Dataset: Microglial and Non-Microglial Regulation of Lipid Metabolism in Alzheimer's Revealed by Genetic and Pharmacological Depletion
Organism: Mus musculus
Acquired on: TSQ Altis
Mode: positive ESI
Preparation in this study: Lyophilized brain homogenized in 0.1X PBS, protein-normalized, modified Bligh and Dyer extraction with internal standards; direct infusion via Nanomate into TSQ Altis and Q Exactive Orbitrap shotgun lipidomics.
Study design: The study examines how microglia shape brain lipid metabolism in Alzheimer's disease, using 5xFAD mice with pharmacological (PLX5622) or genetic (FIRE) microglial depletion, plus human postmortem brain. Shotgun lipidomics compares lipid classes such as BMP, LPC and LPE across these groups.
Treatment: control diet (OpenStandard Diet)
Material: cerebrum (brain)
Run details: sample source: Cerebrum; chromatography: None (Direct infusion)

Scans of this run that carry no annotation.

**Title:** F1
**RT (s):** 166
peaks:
- 418.264 57
- 431.151 37
- 432.172 1000
- 433.062 162
- 444.584 57
- 446.428 71
- 448.195 31
- 456.750 70
- 458.361 32
- 460.299 49
- 470.466 84
- 471.385 35
- 472.279 94
- 486.530 76
- 488.240 151
- 489.398 44
- 508.374 123
- 510.381 33
- 513.334 49
- 532.396 289
- 533.396 49
- 536.383 81
$$$$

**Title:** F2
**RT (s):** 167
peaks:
- 415.253 78
- 427.193 126
- 432.235 1000
- 433.305 450
- 448.407 71
- 458.417 81
- 460.187 76
- 470.239 164
- 472.377 297
- 486.328 221
- 487.340 175
- 488.271 448
- 489.421 66
- 506.484 73
- 508.260 86
- 509.158 90
- 514.223 209
- 524.251 94
- 532.185 253
- 533.253 97
- 560.179 70
- 581.392 84
$$$$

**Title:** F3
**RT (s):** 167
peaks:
- 431.187 111
- 432.232 1000
- 433.113 273
- 443.306 33
- 448.414 52
- 458.314 37
- 459.281 30
- 460.157 81
- 470.281 77
- 472.204 71
- 475.501 59
- 481.833 57
- 486.242 180
- 488.307 40
- 508.211 177
- 509.245 111
- 524.251 59
- 532.230 380
- 533.369 103
- 534.312 89
- 536.289 52
- 560.308 44
$$$$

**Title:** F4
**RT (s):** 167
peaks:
- 431.241 46
- 432.181 1000
- 433.196 231
- 434.081 44
- 460.308 68
- 470.210 208
- 471.965 66
- 479.167 46
- 486.271 302
- 487.463 75
- 488.363 66
- 489.400 51
- 508.462 123
- 514.541 47
- 531.169 47
- 532.305 174
- 533.385 47
- 536.359 173
- 537.483 66
- 542.417 39
- 561.418 39
- 586.897 65
$$$$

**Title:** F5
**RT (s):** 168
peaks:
- 402.167 46
- 409.422 33
- 425.005 27
- 432.194 1000
- 433.170 196
- 444.322 51
- 448.187 27
- 459.085 67
- 460.363 78
- 470.180 116
- 472.384 70
- 476.287 72
- 486.281 110
- 487.345 59
- 488.482 34
- 508.262 151
- 514.440 34
- 529.083 30
- 532.264 354
- 536.275 92
- 548.167 52
- 578.667 66
$$$$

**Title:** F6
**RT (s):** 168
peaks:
- 432.227 1000
- 433.274 91
- 436.583 45
- 444.325 53
- 448.265 43
- 460.302 51
- 470.179 91
- 472.322 22
- 485.284 95
- 486.136 204
- 487.217 68
- 488.191 63
- 489.434 28
- 507.445 28
- 508.290 112
- 509.504 23
- 514.286 47
- 522.667 39
- 532.296 253
- 533.208 152
- 536.305 62
- 538.250 25
$$$$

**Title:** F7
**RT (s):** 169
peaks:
- 431.393 87
- 432.167 1000
- 433.207 207
- 444.297 76
- 448.195 98
- 458.444 76
- 460.221 131
- 470.248 52
- 471.434 81
- 472.238 97
- 486.356 132
- 488.318 178
- 508.296 115
- 509.327 62
- 515.485 56
- 523.397 78
- 532.316 130
- 533.296 69
- 534.131 100
- 536.273 169
- 552.553 55
- 565.157 70
$$$$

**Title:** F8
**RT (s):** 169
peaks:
- 431.511 35
- 432.194 1000
- 433.341 289
- 458.381 44
- 470.430 168
- 472.348 113
- 474.334 57
- 475.417 57
- 486.172 130
- 488.382 115
- 489.416 53
- 491.918 205
- 500.417 111
- 502.167 44
- 507.266 42
- 508.225 285
- 509.250 116
- 531.408 37
- 532.282 306
- 533.397 43
- 536.398 60
- 537.418 54
$$$$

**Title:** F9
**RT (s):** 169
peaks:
- 431.242 80
- 432.238 1000
- 433.224 207
- 434.344 79
- 444.282 129
- 448.112 80
- 460.384 88
- 470.460 225
- 473.249 127
- 482.130 57
- 486.256 522
- 487.427 78
- 488.128 129
- 488.651 70
- 508.216 215
- 509.252 81
- 510.218 64
- 522.589 57
- 531.090 99
- 532.290 472
- 533.323 63
- 536.065 239
$$$$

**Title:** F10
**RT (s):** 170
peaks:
- 431.295 82
- 432.209 1000
- 433.277 181
- 434.361 57
- 444.605 70
- 448.242 94
- 459.285 47
- 470.320 94
- 471.021 77
- 486.239 174
- 488.295 59
- 490.500 47
- 508.288 73
- 519.750 49
- 532.284 396
- 533.435 102
- 536.314 113
- 537.545 52
- 558.919 84
- 562.917 46
- 564.747 50
- 581.005 65
$$$$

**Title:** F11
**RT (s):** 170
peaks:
- 424.918 42
- 426.084 64
- 431.300 123
- 432.313 1000
- 433.234 144
- 434.396 43
- 444.281 142
- 458.324 74
- 470.250 44
- 472.230 96
- 473.252 95
- 486.147 299
- 488.225 108
- 508.212 209
- 509.309 50
- 514.150 55
- 532.191 559
- 533.222 45
- 534.261 51
- 536.321 72
- 537.295 49
- 546.502 41
$$$$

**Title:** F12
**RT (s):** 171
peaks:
- 406.249 45
- 432.220 1000
- 433.266 123
- 444.381 100
- 445.349 76
- 448.157 59
- 458.758 133
- 460.201 61
- 468.583 50
- 470.376 232
- 472.261 73
- 473.333 77
- 475.954 86
- 486.352 184
- 487.441 97
- 488.331 187
- 508.225 238
- 514.495 41
- 532.200 460
- 533.366 85
- 536.197 124
- 548.236 84
$$$$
